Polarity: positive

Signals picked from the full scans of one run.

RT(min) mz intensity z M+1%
10.31 230.990 1.3e4 - -
10.31 224.185 8.7e3 - -
10.34 171.076 1.6e4 - -
10.37 210.061 5.8e4 - -
10.37 329.006 1.2e4 - -
10.37 309.997 9.7e3 - -
10.37 188.020 8.9e3 - -
10.41 469.352 1.4e4 - -
10.41 308.000 1.0e4 - -
10.45 551.351 2.4e4 - -
10.45 324.206 9.6e3 - -
10.49 540.612 3.0e4 - -
10.49 381.035 1.7e4 - -
10.49 1104.703 8.4e3 - -
10.52 382.029 1.1e4 - -
10.56 164.074 9.3e3 - -
10.56 224.185 9.0e3 - -
10.63 198.185 8.6e3 - -
10.68 610.274 1.2e4 - -
10.71 171.076 2.5e4 - -
10.71 324.207 1.2e4 - -
10.75 332.133 3.0e4 - -
10.75 236.184 2.9e4 - -
10.80 249.206 1.9e4 - -
10.80 625.275 1.8e4 - -
10.80 1495.758 1.3e4 - -
10.80 810.938 1.1e4 - -
10.80 812.417 1.0e4 - -
10.83 332.134 4.0e4 - -
10.83 381.035 1.6e4 - -
10.83 467.109 1.5e4 - -
10.83 259.088 1.5e4 - -
10.83 405.197 9.1e3 - -
10.83 312.027 9.0e3 - -
10.86 1146.752 2.0e4 1 62
10.86 224.185 9.8e3 - -
10.93 382.029 1.4e4 - -
10.93 1101.736 8.5e3 - -
10.96 379.038 3.9e4 1 23
10.96 236.184 3.5e4 - -
